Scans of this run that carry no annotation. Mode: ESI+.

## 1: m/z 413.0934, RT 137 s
82.917 (8), 108.045 (8), 110.072 (8), 121.026 (8), 124.062 (8), 129.110 (9), 136.037 (8), 146.076 (10), 165.101 (9), 178.051 (11), 191.113 (9), 196.060 (11), 211.049 (8), 217.154 (9), 218.041 (100), 219.046 (19), 220.050 (11), 226.037 (12), 228.132 (10), 237.100 (8), 255.074 (8), 256.122 (10), 272.049 (8), 292.134 (8), 316.195 (8), 319.157 (11), 362.083 (10), 373.811 (9)

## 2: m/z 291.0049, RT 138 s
108.043 (9), 113.965 (10), 116.046 (9), 119.049 (22), 130.110 (6), 133.975 (8), 136.975 (8), 138.986 (8), 142.075 (7), 146.059 (10), 147.044 (100), 150.050 (9), 158.155 (7), 160.036 (9), 173.072 (6), 173.988 (7), 177.993 (22), 178.046 (11), 187.978 (8), 196.004 (17), 196.973 (6), 204.008 (7), 205.989 (29), 206.996 (10), 221.991 (7), 223.998 (24), 226.034 (15), 249.972 (7)

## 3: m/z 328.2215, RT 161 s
91.058 (11), 103.058 (20), 120.080 (100), 121.084 (12), 123.077 (11), 128.048 (11), 130.088 (11), 131.955 (10), 133.070 (11), 136.076 (23), 154.052 (11), 156.010 (12), 159.079 (14), 160.043 (14), 178.051 (25), 187.138 (11), 194.124 (11), 198.084 (17), 215.136 (36), 216.003 (10), 222.888 (10), 224.000 (24), 225.057 (11), 229.098 (11), 246.049 (11), 264.000 (11), 267.985 (11), 283.076 (13)

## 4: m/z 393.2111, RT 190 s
106.960 (6), 119.048 (9), 120.081 (19), 129.102 (12), 136.074 (13), 145.064 (6), 152.109 (6), 155.018 (8), 167.117 (7), 171.111 (7), 180.106 (6), 185.166 (7), 238.088 (6), 240.123 (8), 241.119 (8), 249.160 (7), 279.130 (9), 285.127 (7), 293.116 (6), 307.133 (7), 311.163 (9), 325.142 (6), 327.164 (7), 329.174 (14), 347.185 (7), 351.168 (6), 358.164 (7), 393.210 (100)

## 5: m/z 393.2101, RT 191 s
53.926 (4), 120.080 (5), 124.115 (5), 129.105 (7), 133.074 (7), 136.075 (15), 141.098 (5), 154.050 (7), 182.087 (5), 192.105 (5), 194.037 (5), 194.076 (5), 197.129 (5), 198.102 (4), 217.102 (5), 254.113 (5), 257.097 (5), 277.135 (8), 278.132 (5), 279.136 (8), 307.135 (6), 309.149 (5), 311.164 (10), 327.164 (6), 329.177 (13), 347.180 (9), 391.181 (4), 393.208 (100)

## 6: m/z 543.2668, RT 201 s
110.072 (34), 111.074 (8), 159.074 (9), 165.050 (7), 167.094 (7), 182.081 (12), 187.143 (5), 193.146 (6), 195.089 (14), 199.147 (5), 220.108 (7), 237.132 (10), 265.121 (10), 279.133 (100), 280.139 (19), 302.093 (9), 322.165 (5), 324.133 (6), 336.207 (13), 337.208 (8), 393.225 (12), 439.156 (24), 440.165 (7), 477.226 (7), 482.189 (8), 493.171 (5), 510.194 (17), 522.269 (6)

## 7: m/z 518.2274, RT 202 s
110.074 (10), 120.087 (14), 148.040 (10), 173.121 (12), 175.056 (13), 176.040 (17), 189.101 (11), 201.124 (10), 208.071 (14), 216.101 (11), 217.120 (10), 228.135 (12), 229.154 (100), 230.077 (12), 230.160 (16), 247.111 (12), 252.089 (14), 272.071 (14), 287.088 (11), 290.081 (25), 309.144 (38), 310.152 (15), 319.107 (10), 336.166 (11), 356.199 (12), 410.190 (11), 419.199 (13), 437.198 (14)

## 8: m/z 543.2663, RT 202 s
110.072 (45), 120.084 (5), 136.076 (5), 166.059 (5), 167.091 (10), 182.083 (7), 195.089 (19), 237.136 (8), 279.134 (100), 280.136 (20), 296.130 (5), 302.094 (5), 306.122 (5), 318.190 (5), 322.151 (6), 324.129 (8), 336.203 (21), 337.206 (10), 338.195 (5), 362.221 (5), 393.223 (7), 421.150 (5), 439.154 (21), 440.162 (5), 476.213 (6), 482.198 (16), 494.270 (7), 510.192 (16)

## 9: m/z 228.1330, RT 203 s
95.061 (5), 109.102 (4), 110.064 (3), 115.110 (4), 124.007 (4), 128.048 (4), 147.086 (4), 149.050 (4), 153.020 (4), 153.054 (4), 154.065 (42), 155.065 (7), 168.807 (4), 169.071 (4), 174.989 (4), 179.035 (5), 180.062 (4), 181.076 (100), 182.080 (20), 183.082 (4), 185.098 (4), 188.039 (6), 192.018 (4), 192.092 (4), 199.027 (5), 199.086 (56), 200.087 (12), 201.094 (7)

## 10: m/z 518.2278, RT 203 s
120.081 (19), 136.073 (23), 173.148 (15), 176.036 (34), 184.066 (17), 191.091 (14), 201.122 (20), 202.083 (15), 203.180 (14), 213.127 (15), 217.115 (21), 229.156 (100), 239.118 (17), 241.161 (13), 242.187 (15), 273.120 (17), 285.144 (14), 299.955 (15), 309.141 (18), 339.085 (18), 341.231 (15), 342.104 (18), 346.075 (16), 351.149 (17), 409.767 (15), 411.186 (14), 420.188 (16), 437.212 (19)

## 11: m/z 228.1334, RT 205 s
112.994 (5), 115.083 (5), 116.975 (6), 117.081 (5), 117.934 (5), 120.080 (9), 127.038 (5), 127.978 (5), 129.087 (5), 132.083 (5), 138.963 (5), 150.049 (5), 150.971 (6), 154.064 (42), 155.011 (6), 155.069 (5), 156.995 (5), 158.092 (5), 159.052 (5), 179.063 (6), 180.952 (5), 181.076 (100), 182.078 (8), 199.087 (31), 206.013 (6), 209.069 (6), 211.053 (6), 211.985 (5)

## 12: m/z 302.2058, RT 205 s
108.047 (9), 119.051 (8), 124.039 (17), 124.080 (9), 129.100 (18), 131.005 (9), 132.085 (8), 143.117 (100), 144.081 (11), 150.049 (12), 160.076 (8), 164.070 (9), 164.104 (9), 166.906 (10), 168.026 (9), 168.077 (9), 171.108 (9), 173.030 (10), 181.086 (8), 200.027 (14), 210.106 (8), 221.058 (9), 239.161 (9), 244.161 (10), 250.048 (9), 286.154 (9), 287.137 (9), 291.000 (10)

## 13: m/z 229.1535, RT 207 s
110.078 (7), 117.997 (7), 119.040 (9), 125.103 (7), 129.031 (8), 130.065 (10), 140.963 (7), 145.016 (7), 146.054 (7), 148.072 (7), 151.056 (6), 154.065 (40), 155.064 (7), 156.069 (7), 158.075 (6), 163.028 (7), 165.122 (8), 169.073 (7), 172.080 (8), 179.064 (7), 181.035 (7), 181.076 (100), 182.077 (16), 196.024 (7), 199.087 (51), 200.089 (9), 203.061 (7), 215.059 (7)

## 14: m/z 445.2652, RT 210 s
52.996 (15), 110.067 (23), 120.080 (18), 142.101 (18), 143.123 (15), 157.098 (18), 157.131 (17), 158.133 (16), 187.108 (100), 200.139 (23), 201.083 (21), 201.124 (16), 215.104 (54), 215.137 (23), 216.138 (23), 226.150 (20), 228.133 (17), 231.169 (40), 233.173 (15), 233.211 (17), 254.118 (16), 274.148 (19), 279.134 (22), 282.157 (15), 323.221 (17), 331.660 (19), 385.793 (16), 395.153 (16)

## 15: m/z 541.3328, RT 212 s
101.072 (24), 108.071 (5), 110.068 (5), 120.083 (7), 122.068 (8), 129.103 (8), 132.104 (10), 157.133 (43), 158.136 (7), 181.062 (6), 181.095 (15), 185.128 (19), 186.128 (7), 202.151 (5), 203.105 (7), 208.104 (8), 209.091 (28), 229.154 (100), 242.148 (7), 243.159 (7), 244.170 (5), 279.133 (8), 287.110 (6), 313.185 (27), 317.196 (7), 323.175 (9), 339.201 (39), 521.661 (6)

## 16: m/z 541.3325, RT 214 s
101.071 (19), 132.101 (11), 136.074 (9), 145.068 (8), 157.134 (27), 158.133 (8), 165.098 (8), 181.096 (12), 182.098 (8), 185.129 (23), 200.140 (8), 208.097 (8), 209.090 (9), 215.139 (9), 229.153 (100), 230.156 (12), 231.156 (7), 235.148 (8), 242.153 (8), 257.132 (10), 259.150 (7), 265.112 (8), 279.130 (7), 313.084 (7), 313.189 (13), 331.152 (7), 339.202 (23), 340.205 (8)

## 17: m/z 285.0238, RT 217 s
92.052 (18), 108.046 (100), 109.050 (5), 130.018 (14), 132.015 (5), 156.013 (95), 157.015 (7), 158.009 (3), 172.088 (3), 173.107 (3), 243.088 (4)

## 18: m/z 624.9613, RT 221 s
106.053 (4), 120.086 (5), 126.092 (4), 156.013 (6), 167.940 (4), 182.076 (4), 196.099 (12), 285.024 (6), 290.004 (4), 307.005 (6), 309.002 (4), 309.963 (4), 331.952 (6), 339.199 (7), 349.974 (5), 351.967 (6), 393.967 (5), 415.984 (4), 455.986 (7), 477.996 (6), 540.010 (24), 541.018 (8), 551.228 (4), 558.026 (10), 622.036 (100), 622.146 (5), 622.958 (5), 623.034 (29)

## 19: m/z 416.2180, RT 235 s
110.074 (7), 118.083 (12), 120.050 (9), 126.091 (9), 129.104 (19), 136.074 (8), 138.090 (9), 143.115 (9), 151.096 (7), 156.013 (13), 160.070 (12), 207.147 (9), 207.186 (7), 209.142 (8), 214.150 (12), 221.091 (8), 227.116 (10), 231.070 (8), 253.101 (9), 255.112 (30), 267.082 (9), 273.123 (100), 274.129 (29), 296.191 (8), 309.088 (8), 340.937 (8), 352.176 (9), 362.164 (11)

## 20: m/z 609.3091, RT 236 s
124.080 (5), 127.092 (5), 138.085 (4), 158.090 (4), 212.962 (4), 215.139 (6), 217.079 (8), 238.071 (5), 249.131 (6), 264.043 (4), 284.017 (5), 284.152 (5), 326.266 (5), 333.200 (5), 337.119 (5), 340.179 (4), 345.185 (5), 348.216 (6), 373.009 (4), 379.192 (4), 383.018 (5), 433.193 (5), 435.957 (4), 471.172 (4), 474.219 (5), 499.093 (5), 524.121 (5), 609.310 (100)

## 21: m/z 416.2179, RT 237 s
110.069 (8), 134.067 (6), 156.014 (7), 157.135 (11), 164.071 (6), 183.154 (7), 208.130 (6), 229.155 (9), 230.158 (10), 239.072 (8), 255.112 (24), 256.108 (12), 270.275 (6), 273.123 (100), 274.120 (27), 275.129 (6), 285.108 (7), 293.120 (8), 297.012 (6), 311.841 (6), 313.064 (6), 313.669 (6), 315.128 (6), 339.294 (6), 345.174 (6), 380.188 (6), 414.219 (6), 416.215 (10)

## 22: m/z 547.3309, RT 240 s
103.130 (15), 116.072 (18), 120.081 (33), 133.085 (30), 136.074 (50), 143.120 (14), 171.106 (32), 185.086 (16), 187.108 (28), 187.151 (21), 191.116 (15), 199.180 (17), 215.140 (100), 215.200 (17), 217.146 (17), 224.118 (14), 228.133 (26), 229.157 (17), 231.160 (18), 239.064 (14), 258.109 (23), 261.119 (25), 289.165 (15), 366.130 (16), 379.205 (15), 488.338 (16), 504.297 (16), 542.463 (15)

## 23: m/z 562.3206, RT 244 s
120.081 (16), 136.079 (5), 157.097 (13), 167.085 (6), 185.095 (19), 186.095 (8), 187.107 (8), 187.145 (7), 204.087 (7), 211.106 (6), 212.072 (6), 215.138 (100), 216.140 (11), 219.156 (6), 233.161 (21), 235.105 (6), 260.746 (6), 261.159 (11), 262.165 (7), 279.136 (6), 280.127 (6), 285.163 (5), 302.171 (46), 349.192 (6), 384.302 (5), 421.915 (6), 443.434 (6), 560.313 (6)

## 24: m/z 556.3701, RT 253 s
120.080 (14), 136.076 (17), 155.080 (11), 171.028 (11), 173.093 (16), 183.147 (12), 189.087 (10), 199.180 (59), 200.183 (11), 209.095 (11), 214.150 (11), 217.117 (100), 218.119 (14), 227.177 (67), 227.923 (11), 228.179 (16), 229.152 (85), 243.151 (12), 251.070 (16), 251.155 (11), 257.124 (17), 286.139 (11), 295.104 (11), 355.168 (25), 382.427 (12), 401.114 (11), 456.157 (13), 554.220 (11)

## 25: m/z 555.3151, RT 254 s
120.082 (10), 127.085 (9), 156.074 (11), 183.148 (12), 187.107 (8), 199.110 (9), 199.179 (23), 215.135 (8), 217.118 (26), 227.102 (9), 227.169 (12), 229.155 (100), 230.156 (10), 243.128 (8), 243.165 (10), 244.129 (11), 266.120 (12), 284.127 (14), 284.164 (8), 301.152 (14), 306.159 (8), 335.662 (8), 355.164 (14), 356.176 (8), 368.197 (8), 384.689 (10), 423.135 (8), 523.252 (9)

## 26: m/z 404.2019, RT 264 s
99.069 (13), 109.040 (15), 109.065 (15), 109.080 (14), 111.046 (15), 120.080 (26), 129.105 (19), 137.059 (19), 137.828 (15), 159.154 (14), 183.146 (21), 199.100 (16), 200.109 (19), 224.068 (14), 227.017 (14), 227.123 (17), 228.139 (17), 260.133 (13), 280.167 (16), 301.030 (13), 326.119 (13), 347.181 (15), 379.667 (16), 383.232 (13), 391.187 (22), 393.198 (13), 402.199 (23), 404.200 (100)

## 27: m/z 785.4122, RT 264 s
120.090 (8), 131.068 (5), 133.065 (6), 211.072 (6), 217.133 (7), 237.134 (5), 241.164 (6), 275.166 (6), 308.152 (6), 326.137 (6), 440.230 (6), 462.263 (7), 464.015 (6), 470.201 (6), 490.172 (6), 527.270 (5), 530.117 (6), 537.226 (6), 544.404 (5), 564.157 (5), 595.525 (7), 604.621 (6), 613.116 (6), 619.273 (5), 640.289 (9), 645.046 (6), 686.175 (6), 785.414 (100)

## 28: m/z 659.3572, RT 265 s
120.079 (34), 129.102 (31), 147.077 (24), 157.062 (32), 157.097 (22), 159.071 (22), 175.069 (30), 183.150 (22), 201.126 (31), 226.156 (42), 228.099 (87), 229.118 (26), 229.153 (100), 230.161 (29), 246.109 (23), 268.129 (21), 305.142 (26), 313.184 (41), 325.223 (33), 328.158 (20), 333.140 (26), 413.437 (21), 471.254 (26), 493.798 (21), 511.276 (54), 559.303 (25), 559.372 (23), 560.348 (21)

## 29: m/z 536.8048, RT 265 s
88.044 (14), 120.082 (50), 129.101 (18), 136.078 (17), 155.893 (16), 157.099 (40), 171.110 (18), 181.094 (19), 185.092 (21), 191.117 (23), 211.115 (17), 214.124 (23), 226.157 (40), 229.153 (100), 230.155 (18), 250.120 (16), 254.118 (14), 264.102 (16), 268.133 (18), 282.926 (14), 299.164 (16), 337.158 (24), 349.003 (15), 357.100 (16), 370.162 (17), 384.248 (18), 404.228 (15), 535.201 (16)

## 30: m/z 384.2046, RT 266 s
123.077 (59), 129.026 (39), 149.082 (39), 166.083 (55), 170.117 (37), 176.064 (52), 184.067 (53), 187.070 (34), 203.123 (49), 208.097 (67), 209.046 (53), 213.081 (35), 220.131 (45), 227.056 (85), 227.080 (37), 229.035 (38), 245.064 (75), 245.100 (38), 246.075 (43), 295.144 (51), 299.025 (40), 313.191 (60), 331.211 (45), 332.210 (44), 346.083 (36), 349.081 (49), 382.224 (50), 384.207 (100)

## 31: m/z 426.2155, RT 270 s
111.055 (7), 120.081 (10), 132.083 (7), 138.052 (8), 159.113 (8), 186.084 (9), 191.089 (9), 199.182 (9), 210.063 (10), 227.054 (11), 227.176 (10), 237.070 (7), 252.137 (9), 258.056 (7), 282.101 (7), 297.071 (9), 323.089 (8), 336.047 (8), 336.131 (7), 349.187 (10), 352.175 (8), 375.192 (11), 382.171 (9), 391.199 (8), 408.011 (8), 423.201 (11), 424.214 (10), 426.215 (100)

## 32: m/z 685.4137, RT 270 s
63.012 (8), 120.081 (19), 197.126 (9), 199.108 (14), 201.121 (11), 213.158 (9), 215.138 (48), 217.139 (10), 219.142 (8), 229.155 (100), 230.157 (15), 231.162 (10), 243.132 (64), 244.089 (11), 245.178 (8), 310.213 (12), 328.234 (10), 330.201 (39), 331.206 (11), 338.212 (8), 356.210 (15), 419.059 (8), 439.253 (13), 457.262 (21), 458.262 (8), 536.312 (9), 683.302 (8), 685.404 (11)

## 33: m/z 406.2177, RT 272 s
123.086 (33), 135.075 (29), 136.074 (60), 138.089 (37), 140.146 (28), 143.081 (27), 146.061 (42), 163.026 (29), 165.059 (31), 167.084 (30), 177.112 (52), 189.093 (35), 194.103 (28), 197.028 (31), 243.131 (30), 249.973 (28), 293.134 (37), 303.143 (30), 305.013 (30), 309.153 (30), 319.196 (34), 321.209 (30), 323.225 (52), 339.208 (27), 341.234 (28), 399.154 (28), 403.718 (29), 406.220 (100)

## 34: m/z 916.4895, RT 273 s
129.101 (6), 140.110 (5), 142.120 (4), 162.125 (8), 162.152 (5), 221.064 (5), 227.092 (5), 228.137 (6), 242.081 (5), 271.145 (5), 333.152 (5), 412.325 (6), 430.337 (7), 497.025 (5), 529.106 (5), 551.495 (5), 569.078 (6), 614.149 (5), 652.331 (5), 684.327 (5), 771.693 (5), 882.519 (6), 898.453 (9), 898.507 (7), 899.479 (7), 900.479 (5), 900.521 (5), 916.486 (100)

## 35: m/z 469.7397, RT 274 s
128.109 (38), 138.123 (29), 140.107 (20), 142.117 (28), 145.050 (24), 145.068 (24), 162.128 (39), 163.058 (25), 166.123 (26), 173.127 (24), 175.075 (21), 200.142 (24), 236.115 (20), 256.094 (28), 263.136 (24), 306.083 (25), 323.210 (22), 362.836 (21), 390.194 (20), 391.687 (20), 414.335 (25), 450.131 (66), 453.172 (20), 460.730 (70), 461.229 (29), 461.740 (100), 462.241 (57), 469.739 (40)

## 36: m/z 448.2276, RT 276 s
120.081 (14), 126.055 (13), 131.082 (11), 132.103 (15), 136.073 (16), 141.103 (18), 147.048 (19), 159.084 (11), 171.121 (11), 180.103 (13), 183.125 (11), 218.163 (12), 224.101 (11), 240.054 (14), 246.106 (12), 261.151 (13), 265.164 (11), 277.097 (26), 287.050 (12), 305.157 (13), 331.224 (13), 343.665 (11), 349.115 (11), 375.209 (12), 423.121 (18), 445.215 (15), 445.738 (20), 448.224 (100)

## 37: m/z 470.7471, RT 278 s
112.114 (2), 126.126 (4), 138.128 (3), 140.107 (9), 141.113 (4), 145.051 (5), 161.131 (2), 162.127 (31), 163.131 (3), 166.125 (3), 176.144 (3), 255.207 (2), 347.093 (5), 391.185 (7), 391.691 (2), 396.324 (3), 397.330 (2), 414.332 (6), 415.340 (3), 432.345 (20), 433.348 (4), 452.737 (12), 453.238 (8), 461.741 (65), 462.243 (39), 462.744 (12), 463.248 (3), 470.747 (100)

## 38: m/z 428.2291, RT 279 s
107.077 (15), 114.097 (16), 120.081 (18), 129.102 (19), 140.107 (49), 144.045 (19), 162.126 (31), 180.103 (23), 188.070 (26), 199.108 (17), 215.175 (16), 230.133 (19), 236.091 (17), 255.104 (22), 255.168 (16), 262.145 (17), 271.202 (23), 273.120 (18), 273.223 (16), 277.119 (16), 277.793 (15), 305.026 (23), 380.181 (15), 396.327 (47), 414.335 (100), 414.497 (15), 415.337 (16), 428.230 (58)

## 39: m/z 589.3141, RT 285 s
147.115 (9), 153.079 (10), 157.062 (9), 162.094 (10), 188.113 (9), 191.077 (9), 217.095 (14), 218.110 (16), 229.153 (9), 233.164 (15), 299.149 (13), 305.162 (10), 313.219 (16), 321.968 (9), 323.118 (9), 323.700 (9), 331.678 (11), 340.782 (9), 371.659 (10), 381.661 (12), 399.257 (9), 493.195 (9), 493.558 (9), 546.201 (9), 581.296 (11), 586.291 (14), 586.331 (13), 589.310 (100)

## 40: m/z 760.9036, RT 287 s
118.085 (24), 120.082 (25), 130.060 (23), 173.091 (26), 173.128 (41), 175.131 (18), 186.100 (18), 201.123 (100), 211.118 (16), 219.135 (32), 272.155 (29), 299.057 (53), 323.132 (15), 370.162 (25), 407.154 (16), 411.207 (17), 413.102 (16), 429.210 (17), 446.193 (20), 458.755 (16), 498.220 (21), 520.281 (15), 541.230 (21), 554.247 (18), 558.299 (20), 587.255 (18), 757.444 (25), 758.448 (27)

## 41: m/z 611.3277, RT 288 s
134.101 (7), 173.080 (7), 173.128 (8), 185.050 (8), 188.073 (8), 195.087 (8), 201.123 (9), 217.102 (10), 229.149 (8), 239.152 (8), 276.136 (9), 343.191 (7), 344.172 (7), 345.177 (8), 377.174 (11), 389.656 (7), 393.216 (8), 428.181 (7), 437.243 (10), 462.223 (8), 470.277 (9), 586.790 (9), 592.284 (7), 608.332 (8), 608.820 (15), 609.305 (12), 609.325 (8), 611.324 (100)

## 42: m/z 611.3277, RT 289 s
92.115 (16), 95.900 (16), 109.065 (16), 110.070 (20), 169.094 (24), 170.057 (25), 173.130 (19), 186.136 (14), 282.177 (27), 299.112 (15), 303.081 (15), 334.667 (15), 369.045 (17), 393.203 (17), 395.220 (18), 402.125 (14), 417.651 (19), 470.266 (34), 471.266 (15), 486.263 (14), 488.267 (19), 503.242 (16), 509.206 (19), 553.261 (14), 586.313 (14), 608.309 (36), 608.810 (37), 611.322 (100)

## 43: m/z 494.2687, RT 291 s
129.054 (4), 133.086 (9), 133.104 (6), 141.102 (4), 143.066 (4), 144.075 (5), 148.060 (4), 166.085 (5), 177.113 (7), 178.113 (4), 180.100 (5), 187.144 (6), 199.182 (4), 225.176 (4), 272.167 (4), 278.118 (5), 283.180 (4), 287.140 (5), 347.141 (8), 357.115 (5), 391.175 (4), 415.371 (4), 469.757 (6), 491.258 (9), 491.758 (4), 492.258 (10), 492.758 (13), 494.270 (100)

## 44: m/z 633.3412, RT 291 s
95.068 (7), 110.074 (6), 118.087 (9), 120.080 (9), 130.064 (8), 133.085 (16), 151.094 (6), 166.094 (6), 175.102 (9), 217.102 (8), 219.083 (6), 233.167 (7), 259.128 (6), 269.129 (6), 343.161 (11), 343.188 (6), 344.168 (8), 363.124 (7), 393.212 (9), 414.035 (8), 433.197 (7), 481.259 (12), 482.276 (6), 565.269 (8), 630.327 (19), 630.837 (18), 631.343 (9), 633.335 (100)

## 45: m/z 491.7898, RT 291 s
131.007 (34), 133.088 (83), 144.078 (86), 163.060 (34), 167.920 (34), 173.127 (36), 177.111 (100), 188.105 (43), 215.143 (44), 217.104 (33), 221.132 (50), 229.155 (53), 233.068 (54), 251.096 (54), 277.094 (40), 278.745 (32), 283.178 (38), 321.111 (38), 331.218 (60), 339.223 (42), 360.145 (33), 388.672 (32), 391.194 (42), 472.235 (34), 474.340 (37), 476.353 (36), 483.759 (68), 484.266 (45)

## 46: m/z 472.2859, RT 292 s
102.072 (17), 107.083 (22), 111.073 (15), 120.078 (18), 133.086 (100), 162.092 (18), 170.062 (14), 177.114 (41), 178.018 (20), 178.118 (15), 183.111 (17), 199.134 (16), 199.183 (15), 220.901 (14), 227.131 (18), 233.072 (17), 242.063 (20), 266.137 (14), 313.201 (18), 314.211 (16), 334.242 (17), 337.090 (15), 347.160 (16), 415.317 (17), 462.239 (45), 469.266 (15), 470.322 (18), 470.751 (22)

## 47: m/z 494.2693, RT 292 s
132.101 (9), 133.087 (11), 135.087 (6), 144.074 (10), 145.014 (8), 165.063 (6), 166.089 (9), 167.103 (9), 178.134 (6), 199.182 (12), 201.074 (6), 213.023 (8), 243.153 (6), 261.093 (6), 271.132 (9), 275.898 (6), 279.179 (7), 308.156 (6), 313.209 (6), 340.214 (6), 378.144 (8), 430.179 (6), 484.248 (10), 491.262 (8), 492.161 (7), 492.253 (20), 492.761 (8), 494.272 (100)

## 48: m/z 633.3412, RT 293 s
95.050 (16), 111.047 (15), 133.086 (22), 151.037 (20), 173.132 (14), 175.096 (9), 177.113 (15), 183.154 (9), 187.106 (10), 229.155 (20), 243.126 (12), 251.119 (9), 262.135 (12), 287.150 (10), 301.117 (14), 305.157 (10), 329.140 (12), 349.185 (16), 373.216 (9), 395.212 (9), 455.093 (9), 479.201 (9), 481.261 (9), 565.298 (9), 630.330 (21), 630.831 (26), 631.344 (12), 633.339 (100)

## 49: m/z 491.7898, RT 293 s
120.079 (97), 137.057 (54), 155.065 (43), 169.137 (48), 177.111 (68), 183.025 (39), 185.092 (39), 211.160 (39), 211.855 (39), 221.123 (65), 229.152 (85), 247.080 (39), 263.137 (100), 264.134 (84), 303.160 (39), 306.155 (41), 313.069 (51), 317.118 (44), 325.161 (51), 331.212 (61), 343.061 (41), 362.662 (43), 391.191 (49), 393.246 (38), 407.164 (46), 421.177 (45), 458.372 (43), 489.231 (59)

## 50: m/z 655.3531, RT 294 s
110.074 (4), 111.049 (4), 120.079 (5), 133.088 (14), 177.112 (14), 183.144 (5), 217.103 (5), 227.094 (4), 229.092 (5), 229.153 (9), 243.123 (5), 261.135 (6), 305.154 (5), 307.165 (5), 321.120 (7), 349.179 (4), 375.195 (7), 393.210 (7), 407.148 (4), 437.243 (5), 489.539 (4), 560.218 (5), 620.388 (5), 652.340 (24), 652.445 (6), 652.834 (22), 653.332 (10), 655.353 (100)

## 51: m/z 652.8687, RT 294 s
129.057 (50), 131.069 (51), 133.090 (90), 137.064 (38), 155.072 (38), 164.813 (38), 177.112 (33), 201.120 (40), 211.144 (44), 217.075 (42), 231.121 (34), 251.099 (46), 261.128 (45), 305.157 (35), 327.142 (35), 331.175 (38), 349.183 (100), 353.067 (43), 437.004 (30), 437.228 (68), 438.254 (40), 471.863 (30), 482.265 (34), 493.249 (37), 609.254 (47), 609.319 (32), 630.339 (35), 631.288 (33)

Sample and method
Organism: Homo sapiens
Acquired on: maXis
Study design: MS/MS data were collected from human stool samples in a time course study.
Material: stool
Method: maXis instrument, MS/MS
Title: Human Stool Study from Human Stool
Tags: Human, Time Course, Stool
